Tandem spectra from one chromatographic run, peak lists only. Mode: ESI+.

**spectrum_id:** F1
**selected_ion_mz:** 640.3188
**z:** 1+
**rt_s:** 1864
peak_mz,Abund
136.060,999
100.045,564
111.041,107
195.102,104
229.115,91
588.310,83
241.146,70
153.090,63
523.263,60
573.265,49
425.170,47
423.791,47
482.284,47
100.109,46
479.963,44
136.115,43
196.944,41
101.083,39

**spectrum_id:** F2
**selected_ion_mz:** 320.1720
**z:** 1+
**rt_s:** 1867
peak_mz,Abund
100.049,999
142.915,422
202.062,406
119.049,404
129.064,217
112.977,156
314.282,140
155.853,127
172.070,124
160.896,114
203.085,75
125.066,68
123.069,62
167.054,55
298.005,47
206.870,43
239.292,41
224.809,40

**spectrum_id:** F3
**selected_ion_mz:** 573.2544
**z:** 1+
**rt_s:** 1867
peak_mz,Abund
573.251,999
343.137,252
501.240,85
344.146,55
485.202,43
246.074,41
271.110,38
164.031,37
187.072,35
289.125,32
315.016,32
413.193,29
269.106,23
475.221,21
223.100,21
324.866,19
407.776,18
353.116,15

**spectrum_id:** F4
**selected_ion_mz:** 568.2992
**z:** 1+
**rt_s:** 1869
peak_mz,Abund
100.048,999
101.050,354
142.066,159
226.087,131
143.072,90
133.091,69
140.072,68
353.730,46
556.590,37
272.012,34
100.885,28
100.115,27
385.140,24
100.925,24
260.837,22
351.165,22
100.966,22

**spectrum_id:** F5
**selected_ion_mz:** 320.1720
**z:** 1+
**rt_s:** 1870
peak_mz,Abund
100.049,999
202.910,445
121.063,320
121.031,295
136.927,212
101.048,136
150.909,136
146.968,103
227.815,80
125.062,67
146.122,62
140.909,56
256.834,56
146.096,55
123.078,43
138.927,43
100.108,41
150.978,38

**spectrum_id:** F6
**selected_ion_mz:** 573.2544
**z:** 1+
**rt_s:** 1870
peak_mz,Abund
573.253,999
343.137,329
501.227,144
344.141,70
502.232,48
271.107,41
265.128,40
413.227,39
249.118,37
247.091,34
367.226,33
485.186,30
289.125,25
123.036,24
197.120,19
345.129,19
503.234,19
415.210,18

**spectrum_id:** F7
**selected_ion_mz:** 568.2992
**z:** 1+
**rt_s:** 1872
peak_mz,Abund
100.047,999
315.043,161
101.050,125
143.074,120
102.052,77
111.099,68
342.051,62
233.114,61
127.037,54
128.064,54
452.098,53
297.803,43
100.139,36
125.065,30
315.107,22

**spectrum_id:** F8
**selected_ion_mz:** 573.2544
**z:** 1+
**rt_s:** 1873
peak_mz,Abund
573.253,999
343.135,316
502.241,117
344.143,113
290.140,64
501.227,63
140.070,61
271.123,52
115.035,38
226.082,33
167.064,28
510.832,27
434.149,27
315.141,23
223.092,21
325.178,21
211.119,19
197.074,19

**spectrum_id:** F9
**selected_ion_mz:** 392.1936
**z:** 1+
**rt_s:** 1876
peak_mz,Abund
100.047,999
101.047,823
118.039,421
130.077,411
194.875,262
133.031,240
195.092,205
207.031,165
201.114,139
259.078,136
281.879,114
210.106,97
100.100,88
131.080,68
150.196,62
207.070,60
376.453,59
328.380,58

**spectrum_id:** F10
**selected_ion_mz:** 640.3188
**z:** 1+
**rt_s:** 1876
peak_mz,Abund
100.045,999
136.065,377
454.250,203
573.248,200
101.044,189
117.053,180
188.076,154
171.082,145
275.176,92
573.193,72
573.341,71
583.239,70
124.079,63
597.129,62
252.114,58
217.877,51
327.128,48
172.865,42

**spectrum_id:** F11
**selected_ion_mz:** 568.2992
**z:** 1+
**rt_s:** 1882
peak_mz,Abund
100.050,999
101.053,135
206.074,122
493.186,108
453.194,105
125.054,82
419.174,53
233.109,46
533.258,41
435.025,41
247.104,39
211.093,39
425.224,37
100.134,34
237.162,28
114.087,24
435.067,22
489.297,21

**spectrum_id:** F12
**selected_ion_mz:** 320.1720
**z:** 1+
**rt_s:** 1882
peak_mz,Abund
100.049,999
153.062,467
202.907,432
152.904,427
172.068,379
204.009,324
142.927,282
144.091,247
147.044,208
169.056,200
150.123,198
149.098,191
109.070,174
107.046,172
124.994,131
180.104,127
125.071,123
100.875,99

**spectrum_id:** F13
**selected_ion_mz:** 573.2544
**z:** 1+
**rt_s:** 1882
peak_mz,Abund
573.252,999
343.135,311
501.226,218
113.081,81
344.135,56
502.242,51
321.039,43
505.235,41
271.103,36
377.192,31
415.198,31
253.108,27
254.101,22
142.939,22
168.079,20
345.138,20
514.058,17
164.915,17

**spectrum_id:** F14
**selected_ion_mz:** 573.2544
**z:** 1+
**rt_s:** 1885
peak_mz,Abund
573.251,999
343.135,353
501.235,73
344.142,58
182.052,52
502.233,52
212.023,39
187.071,39
253.106,39
485.208,35
300.138,32
179.104,31
225.037,29
121.096,27
193.067,25
413.156,25
226.120,24
193.121,24

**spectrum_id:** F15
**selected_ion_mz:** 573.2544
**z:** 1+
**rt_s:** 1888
peak_mz,Abund
573.251,999
343.139,359
271.118,132
344.131,88
209.081,76
501.226,58
140.066,58
502.219,49
247.111,42
269.125,34
325.132,30
473.198,30
198.079,28
152.045,27
386.176,27
279.049,27
485.197,27
344.271,23

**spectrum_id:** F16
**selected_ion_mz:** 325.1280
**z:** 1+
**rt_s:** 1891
peak_mz,Abund
105.074,999
123.036,443
122.079,412
165.062,378
128.866,314
224.983,308
220.919,251
202.901,250
215.859,188
178.901,127
133.907,112
174.856,84
312.882,65
289.753,65
167.147,57
267.934,57
152.124,52
290.330,49

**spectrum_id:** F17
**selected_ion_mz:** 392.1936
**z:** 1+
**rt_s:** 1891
peak_mz,Abund
100.050,999
269.191,616
140.101,439
274.839,419
258.079,295
208.130,281
227.131,258
180.141,174
126.985,162
279.133,147
334.191,109
140.141,104
320.139,100
377.098,95
269.261,89
208.757,83
168.095,81
321.025,80

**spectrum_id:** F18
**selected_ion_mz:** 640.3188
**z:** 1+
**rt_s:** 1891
peak_mz,Abund
100.049,999
136.066,730
266.121,578
555.336,257
253.060,243
187.008,214
333.148,192
498.195,170
429.879,150
585.247,149
428.048,99
361.177,95
101.076,89
584.254,79
143.064,73
381.165,70
533.246,70
583.223,64

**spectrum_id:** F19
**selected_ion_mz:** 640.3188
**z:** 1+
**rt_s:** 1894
peak_mz,Abund
100.048,999
136.063,725
143.068,365
573.244,251
249.163,222
426.208,193
122.062,184
161.073,182
137.052,124
325.134,106
346.813,100
340.218,97
367.142,93
347.062,90
455.915,90
446.760,82
395.162,71
140.063,66

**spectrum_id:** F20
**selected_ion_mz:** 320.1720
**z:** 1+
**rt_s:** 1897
peak_mz,Abund
100.047,999
126.070,353
197.863,328
149.030,281
128.946,229
170.863,228
279.066,199
125.056,182
115.053,159
128.871,121
224.146,119
186.909,96
196.087,92
101.063,90
198.935,77
184.906,59
122.907,53
126.109,51

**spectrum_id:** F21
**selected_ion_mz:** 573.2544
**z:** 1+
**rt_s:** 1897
peak_mz,Abund
573.254,999
343.133,212
501.230,142
271.117,99
502.233,54
344.126,49
485.219,40
331.218,37
277.106,30
194.126,27
120.978,24
152.044,22
180.006,21
164.914,20
345.130,19
201.128,17
114.064,15
302.079,15

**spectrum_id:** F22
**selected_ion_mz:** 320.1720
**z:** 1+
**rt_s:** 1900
peak_mz,Abund
100.048,999
108.082,559
125.017,310
171.054,280
101.058,189
190.921,132
214.061,94
129.076,76
101.099,76
151.035,75
164.889,61
195.123,55
199.052,53
136.917,45
144.061,45
106.913,39
192.859,39
201.890,39

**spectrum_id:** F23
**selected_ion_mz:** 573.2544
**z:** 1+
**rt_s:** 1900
peak_mz,Abund
573.254,999
343.138,362
501.256,185
344.136,174
289.127,145
221.077,66
253.101,62
341.159,57
227.092,54
133.094,50
308.098,41
137.090,40
396.822,31
502.241,27
366.117,26
511.245,23
253.215,22
485.202,20

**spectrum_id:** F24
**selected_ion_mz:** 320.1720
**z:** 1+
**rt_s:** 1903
peak_mz,Abund
100.050,999
106.060,400
143.089,293
214.837,277
148.835,222
109.108,143
288.133,108
179.081,95
101.047,72
148.888,72
136.013,72
149.945,64
109.138,63
158.110,63
184.896,56
233.177,48
300.085,40

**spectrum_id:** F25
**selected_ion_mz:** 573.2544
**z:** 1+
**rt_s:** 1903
peak_mz,Abund
573.250,999
343.133,378
501.233,152
271.115,108
115.074,73
515.201,43
344.138,43
195.117,39
272.128,27
457.206,26
181.079,26
485.208,25
344.178,25
155.037,24
344.769,22
475.201,22
567.277,19
221.127,17

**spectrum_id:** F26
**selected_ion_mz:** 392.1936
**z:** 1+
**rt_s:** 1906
peak_mz,Abund
100.045,999
292.094,241
149.996,231
160.918,169
206.973,123
152.018,111
260.915,85
201.075,79
188.882,77
377.194,71
218.857,71
172.980,66
377.225,65
164.935,56
167.985,49
287.019,47
291.011,47
238.761,47

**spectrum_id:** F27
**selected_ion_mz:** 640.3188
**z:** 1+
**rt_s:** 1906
peak_mz,Abund
100.046,999
136.069,272
198.090,257
507.201,236
121.064,202
305.194,177
325.169,151
573.220,141
476.495,116
171.124,115
401.993,113
410.033,107
444.170,106
123.042,104
137.061,97
205.039,89
385.782,72
344.155,66

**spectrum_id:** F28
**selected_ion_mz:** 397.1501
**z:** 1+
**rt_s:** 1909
peak_mz,Abund
336.280,999
210.142,683
170.880,559
282.879,415
252.114,408
236.964,382
107.069,337
155.960,337
193.036,226
111.008,220
111.026,158
354.796,149
304.354,124
296.082,123
262.230,122
367.378,122
388.318,104
250.924,102

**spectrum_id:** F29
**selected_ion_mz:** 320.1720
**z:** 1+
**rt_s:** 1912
peak_mz,Abund
100.046,999
126.060,329
214.855,288
183.109,277
202.908,271
105.075,150
176.871,119
151.994,105
174.925,104
122.944,96
125.058,91
174.100,87
153.085,71
125.079,65
242.114,63
156.090,59
185.905,55
272.726,46

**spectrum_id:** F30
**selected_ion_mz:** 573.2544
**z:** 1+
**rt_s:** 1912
peak_mz,Abund
573.250,999
343.137,466
501.232,157
325.131,91
209.075,74
502.227,67
271.112,59
344.131,53
133.089,39
529.196,31
253.109,27
541.247,25
111.002,20
341.139,17
570.040,16
452.710,16
343.974,14
309.076,14

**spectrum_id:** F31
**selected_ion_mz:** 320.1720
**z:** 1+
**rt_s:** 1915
peak_mz,Abund
100.051,999
105.071,231
175.112,220
102.065,192
100.084,175
202.916,152
125.060,111
154.917,103
147.045,102
192.901,88
123.090,81
147.140,59
192.113,58
146.059,52
317.098,51
107.079,51
120.049,44
293.231,39

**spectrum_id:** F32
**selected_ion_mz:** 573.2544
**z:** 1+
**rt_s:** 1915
peak_mz,Abund
573.250,999
343.139,348
501.230,70
255.121,53
271.117,47
344.137,44
427.130,44
429.219,35
112.089,29
501.291,28
288.106,18
123.036,16
325.136,16
361.177,15
502.251,14
341.923,12
455.745,12
341.132,12

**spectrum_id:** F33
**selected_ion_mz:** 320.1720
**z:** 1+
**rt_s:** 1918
peak_mz,Abund
100.045,999
147.083,371
220.907,294
158.910,282
284.197,259
122.944,229
106.069,206
181.852,198
264.895,185
154.021,163
202.918,144
215.068,134
101.027,113
125.840,105
130.074,94
100.004,94
203.056,80
250.125,78

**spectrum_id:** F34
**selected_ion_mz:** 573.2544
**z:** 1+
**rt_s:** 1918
peak_mz,Abund
573.253,999
343.139,228
501.230,155
271.121,73
502.223,71
351.047,57
134.034,51
171.081,45
486.198,41
243.082,32
503.224,25
458.557,20
344.155,20
517.085,18
326.122,18
254.119,18
488.213,17
485.211,17

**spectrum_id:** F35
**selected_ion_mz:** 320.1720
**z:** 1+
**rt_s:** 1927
peak_mz,Abund
100.046,999
202.913,557
101.047,394
100.996,385
112.114,343
279.200,256
156.889,220
220.913,176
125.064,168
196.135,163
105.067,157
129.011,102
107.089,102
188.929,92
100.136,84
130.044,77
130.007,66
208.890,66

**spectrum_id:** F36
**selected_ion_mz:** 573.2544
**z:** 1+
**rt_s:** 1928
peak_mz,Abund
573.255,999
343.138,187
501.233,105
271.120,55
344.148,51
356.017,40
325.119,33
113.062,31
429.218,31
123.079,26
124.080,21
502.236,21
345.123,21
229.902,18
457.176,17
487.750,16
229.053,14
485.217,13

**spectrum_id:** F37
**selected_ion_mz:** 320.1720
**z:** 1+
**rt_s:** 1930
peak_mz,Abund
101.048,999
127.036,430
100.048,302
187.070,202
188.901,183
160.912,172
101.939,160
134.960,115
164.872,110
122.135,93
198.919,81
121.090,80
126.058,72
109.107,65
171.057,62
133.118,60
107.074,58
202.918,35

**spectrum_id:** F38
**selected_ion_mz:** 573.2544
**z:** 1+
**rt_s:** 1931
peak_mz,Abund
573.255,999
343.141,330
501.235,92
502.230,58
297.140,55
346.127,54
344.157,49
408.197,48
272.122,39
485.191,37
413.168,33
136.006,30
289.133,28
344.094,25
269.102,25
141.053,22
253.112,21
502.581,18

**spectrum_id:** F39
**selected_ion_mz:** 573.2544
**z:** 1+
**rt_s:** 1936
peak_mz,Abund
573.259,999
343.137,726
502.229,107
501.232,76
255.097,54
425.221,52
344.142,51
503.232,47
289.126,43
263.102,33
502.531,33
434.769,32
486.215,32
415.188,31
443.386,29
446.116,27
343.233,27
343.360,24

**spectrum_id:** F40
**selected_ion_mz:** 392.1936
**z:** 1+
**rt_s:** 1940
peak_mz,Abund
100.046,999
204.837,520
123.015,431
157.022,357
210.018,244
193.107,236
132.990,197
119.020,184
100.012,127
122.933,120
267.111,118
276.945,111
260.922,95
172.961,63
173.089,63
130.000,63
165.051,63
244.933,57

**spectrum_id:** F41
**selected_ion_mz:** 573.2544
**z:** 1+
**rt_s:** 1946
peak_mz,Abund
573.252,999
501.226,276
343.138,212
271.118,115
485.204,51
325.119,50
225.074,44
475.223,33
234.072,32
343.795,30
187.065,29
341.117,27
271.204,24
253.104,23
347.842,21
344.134,20
519.669,19
140.077,18

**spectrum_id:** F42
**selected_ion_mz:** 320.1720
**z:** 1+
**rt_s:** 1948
peak_mz,Abund
100.045,999
143.919,223
202.907,198
119.088,168
184.901,164
124.953,145
234.087,132
100.096,59
149.113,47
240.875,47
125.083,36
101.052,27
125.054,24
287.972,21
314.058,21
141.102,20
268.318,20
282.741,20

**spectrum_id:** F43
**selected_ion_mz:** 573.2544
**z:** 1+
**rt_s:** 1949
peak_mz,Abund
573.250,999
343.137,150
501.230,101
344.139,89
272.109,48
271.110,37
321.116,34
156.022,32
319.183,30
485.215,24
285.126,23
335.145,22
414.183,21
429.214,18
503.232,18
495.277,17
502.206,15
475.210,13

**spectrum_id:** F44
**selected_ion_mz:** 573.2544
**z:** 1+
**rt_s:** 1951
peak_mz,Abund
573.252,999
343.135,253
271.108,128
501.229,91
253.101,60
123.038,52
288.064,48
273.111,42
355.159,41
191.064,37
413.174,32
307.181,32
301.062,29
345.135,25
226.081,20
253.144,20
457.194,20
135.041,19

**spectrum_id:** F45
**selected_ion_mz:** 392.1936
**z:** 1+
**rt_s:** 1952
peak_mz,Abund
100.046,999
182.842,215
248.059,189
134.895,156
219.076,145
172.011,123
186.910,111
185.104,88
193.860,80
220.934,72
293.209,65
375.149,61
325.326,52
336.206,52
162.867,46
172.059,39
289.940,35
191.078,34

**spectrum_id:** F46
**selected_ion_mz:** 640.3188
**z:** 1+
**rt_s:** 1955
peak_mz,Abund
100.047,999
101.049,413
220.920,411
136.062,382
308.148,314
245.138,304
572.334,300
295.134,251
137.067,245
330.797,180
427.063,153
537.395,148
121.075,146
365.156,98
253.103,97
149.050,96
511.733,87
342.777,86

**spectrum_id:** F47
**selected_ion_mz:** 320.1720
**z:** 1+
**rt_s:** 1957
peak_mz,Abund
100.049,999
101.051,468
110.991,203
129.024,109
182.909,108
220.912,94
161.025,69
100.093,56
109.068,47
209.846,37
138.087,20
248.726,20

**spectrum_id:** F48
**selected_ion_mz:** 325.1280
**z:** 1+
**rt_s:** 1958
peak_mz,Abund
120.883,999
123.082,563
116.993,546
102.946,242
244.881,198
117.072,161
173.000,135
277.086,96
120.954,87
146.882,84
178.889,68
240.156,53
309.964,51
316.265,51
266.890,50
279.119,50
117.100,50
136.876,49

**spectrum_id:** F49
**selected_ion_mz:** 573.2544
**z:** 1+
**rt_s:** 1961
peak_mz,Abund
573.250,999
343.138,425
501.228,168
271.116,109
251.122,55
485.206,50
255.115,40
241.103,39
505.189,29
342.809,24
344.140,23
203.087,22
344.061,20
123.071,20
413.170,20
353.169,19
267.032,18
309.144,17

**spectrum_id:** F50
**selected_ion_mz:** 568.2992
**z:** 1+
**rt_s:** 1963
peak_mz,Abund
100.048,999
219.134,135
101.050,116
117.090,87
389.085,81
147.123,58
107.051,55
376.211,51
231.063,50
123.084,43
491.145,41
105.133,30
304.036,21
331.209,21

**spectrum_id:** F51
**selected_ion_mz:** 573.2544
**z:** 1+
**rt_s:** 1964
peak_mz,Abund
573.250,999
343.141,253
501.233,113
241.114,46
502.236,45
239.085,40
344.142,37
271.116,33
139.045,32
345.135,28
503.249,28
357.818,21
341.165,21
413.168,17
299.175,17
409.196,16
267.110,13
475.209,12

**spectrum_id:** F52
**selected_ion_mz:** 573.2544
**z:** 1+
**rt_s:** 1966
peak_mz,Abund
573.253,999
343.137,480
501.233,397
344.145,137
203.107,95
253.099,73
430.791,44
546.114,43
272.120,42
509.145,39
502.230,33
325.128,32
100.050,29
501.508,27
152.040,26
272.747,25
503.263,25
501.853,24

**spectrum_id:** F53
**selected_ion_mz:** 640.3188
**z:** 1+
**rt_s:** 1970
peak_mz,Abund
136.061,999
100.049,437
573.265,220
166.123,172
137.064,158
395.751,152
101.048,152
193.051,129
269.077,125
529.027,123
341.221,118
402.190,102
228.109,102
159.090,95
112.083,92
553.024,91
525.201,86
540.220,63

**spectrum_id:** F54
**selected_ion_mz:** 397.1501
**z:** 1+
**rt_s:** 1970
peak_mz,Abund
109.067,999
233.913,323
144.090,300
172.864,245
149.095,210
343.128,203
109.107,119
255.223,110
234.101,107
255.175,106
328.753,68
361.153,63
181.098,62
225.132,51
342.726,44
113.090,44
135.976,43
259.124,43

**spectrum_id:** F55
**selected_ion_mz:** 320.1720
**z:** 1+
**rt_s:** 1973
peak_mz,Abund
100.046,999
146.070,288
182.106,279
138.096,255
162.908,251
202.914,233
263.102,233
129.073,154
224.928,134
189.056,123
202.882,117
171.067,113
206.069,71
100.114,57
115.050,50
171.124,43
220.925,42
278.282,36

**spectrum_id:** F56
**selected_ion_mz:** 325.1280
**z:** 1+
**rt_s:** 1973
peak_mz,Abund
131.082,999
255.152,557
112.968,530
133.100,513
202.922,300
158.152,244
198.111,218
184.913,217
264.888,209
270.077,189
176.120,141
127.074,130
132.994,130
204.924,106
107.089,97
312.874,87
133.151,80
255.220,70

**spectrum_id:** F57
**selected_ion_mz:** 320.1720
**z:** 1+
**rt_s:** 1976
peak_mz,Abund
100.048,999
109.894,264
101.051,254
181.920,214
201.110,127
235.043,110
118.080,106
202.902,105
149.033,101
282.934,88
125.058,81
134.066,61
140.954,57
171.060,39
299.897,38
174.064,34
231.128,34
219.170,34

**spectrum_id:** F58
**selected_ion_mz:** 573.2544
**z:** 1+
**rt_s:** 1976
peak_mz,Abund
573.255,999
343.134,439
271.114,190
501.234,139
344.144,69
556.235,62
503.252,58
242.119,57
336.119,57
367.140,45
140.072,32
228.090,31
100.048,31
241.075,29
447.731,26
230.001,26
253.120,23
175.065,22

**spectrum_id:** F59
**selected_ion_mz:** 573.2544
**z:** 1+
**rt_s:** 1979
peak_mz,Abund
573.256,999
343.141,153
501.239,143
271.120,67
344.127,61
325.123,44
502.249,43
272.117,21
179.073,19
502.152,19
217.080,19
343.400,18
259.055,18
365.679,16
385.201,14
501.689,14
485.189,13
504.229,13

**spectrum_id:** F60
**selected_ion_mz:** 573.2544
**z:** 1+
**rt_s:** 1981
peak_mz,Abund
573.251,999
343.134,256
501.224,158
271.123,123
485.201,68
181.077,44
344.154,43
209.077,42
325.129,41
161.093,36
253.106,32
502.241,28
344.236,24
570.887,22
519.302,19
161.123,19
504.239,17
343.238,11

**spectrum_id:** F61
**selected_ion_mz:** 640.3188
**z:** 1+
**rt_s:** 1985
peak_mz,Abund
136.061,999
100.048,842
256.957,442
197.076,431
177.107,369
127.036,368
185.088,308
113.058,297
372.232,268
625.263,188
551.282,184
175.057,179
583.237,167
625.977,159
369.161,135
573.284,109
509.193,106
283.121,102

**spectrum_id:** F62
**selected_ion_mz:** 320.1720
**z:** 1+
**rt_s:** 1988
peak_mz,Abund
148.974,999
100.047,775
256.834,595
171.073,398
202.912,325
135.083,304
125.060,246
114.985,245
108.976,181
152.914,127
215.140,127
137.004,106
153.884,106
123.086,96
162.108,96
121.951,76
126.069,76
158.916,65

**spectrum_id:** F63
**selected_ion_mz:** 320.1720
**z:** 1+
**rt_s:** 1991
peak_mz,Abund
100.048,999
123.078,485
125.057,363
101.056,248
102.051,226
202.906,177
109.080,151
256.833,143
236.974,141
156.902,92
221.898,68
123.129,68
281.225,62
182.934,59
184.899,53
160.958,51
236.229,51
100.111,50

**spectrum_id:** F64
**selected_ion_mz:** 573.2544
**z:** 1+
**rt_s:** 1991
peak_mz,Abund
573.253,999
343.136,369
501.235,137
344.142,128
502.231,119
271.116,62
140.067,53
137.058,42
515.085,40
273.128,30
360.210,25
289.117,24
486.196,24
502.416,24
521.105,23
181.084,23
343.939,21
497.262,21

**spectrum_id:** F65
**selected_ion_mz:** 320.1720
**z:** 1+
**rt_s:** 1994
peak_mz,Abund
154.075,999
231.138,574
100.933,420
116.969,419
174.093,385
196.881,261
126.949,238
129.019,235
184.900,225
100.043,224
171.121,163
129.049,142
125.068,113
126.069,102
312.285,93
102.897,73
187.005,71
141.921,71

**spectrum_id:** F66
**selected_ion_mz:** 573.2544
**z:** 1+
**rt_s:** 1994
peak_mz,Abund
573.256,999
343.136,299
344.143,94
485.199,87
501.240,62
368.749,44
417.213,39
502.224,37
271.116,36
567.673,34
207.968,33
192.103,32
253.136,30
345.142,29
123.041,25
341.128,24
499.795,24
140.074,23

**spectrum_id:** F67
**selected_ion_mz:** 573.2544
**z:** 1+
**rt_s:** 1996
peak_mz,Abund
573.256,999
343.136,275
501.226,216
344.140,75
503.221,74
272.096,56
502.236,53
198.954,45
253.108,34
475.224,33
121.101,32
486.207,30
343.301,25
339.091,24
245.075,20
481.321,20
430.401,20
487.214,19

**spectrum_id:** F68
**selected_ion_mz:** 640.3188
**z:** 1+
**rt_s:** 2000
peak_mz,Abund
136.060,999
100.046,522
131.102,508
410.182,478
161.077,417
337.162,377
325.127,350
350.923,316
573.239,277
171.100,273
121.063,225
238.119,220
195.109,212
313.096,188
444.162,167
321.991,159
238.146,153
241.207,152

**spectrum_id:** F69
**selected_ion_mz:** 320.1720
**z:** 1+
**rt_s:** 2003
peak_mz,Abund
100.047,999
107.082,700
105.065,529
172.857,462
101.062,326
198.948,307
206.817,289
157.896,237
149.023,221
192.096,154
125.053,146
286.863,120
101.134,116
150.096,107
210.023,96
185.954,74
198.997,67
123.953,65

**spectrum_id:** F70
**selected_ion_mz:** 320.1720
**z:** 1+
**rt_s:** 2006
peak_mz,Abund
109.062,999
100.053,487
222.909,477
143.917,434
110.062,402
101.048,281
131.079,256
159.079,247
173.100,168
118.076,154
134.884,150
284.796,119
169.074,113
238.863,107
166.075,103
147.920,95
173.128,94
125.061,85

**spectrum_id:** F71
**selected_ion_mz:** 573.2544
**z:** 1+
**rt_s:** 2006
peak_mz,Abund
573.253,999
343.135,293
501.237,155
502.229,77
344.141,60
325.109,39
485.190,28
129.068,26
186.087,25
345.147,24
434.282,20
279.058,20
120.081,19
191.029,19
285.128,17
193.077,14
191.057,14
457.203,14

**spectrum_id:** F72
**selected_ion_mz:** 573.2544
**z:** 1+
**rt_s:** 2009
peak_mz,Abund
573.255,999
343.139,342
501.236,77
271.120,75
344.137,46
502.232,44
413.172,42
133.083,35
371.155,30
290.143,25
243.106,22
399.108,20
485.193,19
129.103,19
313.164,17
362.102,17
152.040,16
448.869,16

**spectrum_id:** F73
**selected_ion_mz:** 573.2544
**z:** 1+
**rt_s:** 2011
peak_mz,Abund
573.254,999
343.139,353
501.232,136
344.138,74
271.118,50
502.234,50
485.205,23
342.154,19
181.083,17
110.093,16
458.212,15
457.201,13
253.101,12
430.211,12
175.116,12
369.230,9
269.096,9
345.159,8

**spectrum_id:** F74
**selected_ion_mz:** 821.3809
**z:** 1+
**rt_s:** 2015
peak_mz,Abund
821.378,999
129.101,36
343.138,31
136.073,22
749.357,20
591.255,19
120.085,15
110.071,15
344.140,11
201.123,11
127.081,11
501.235,11
183.148,9
573.253,9
257.141,9
166.091,8
167.086,7
154.106,6

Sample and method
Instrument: 6530 QTOF
Run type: blank
Dataset: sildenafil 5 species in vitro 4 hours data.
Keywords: sildeanfil, meatoblism, 5 speicis
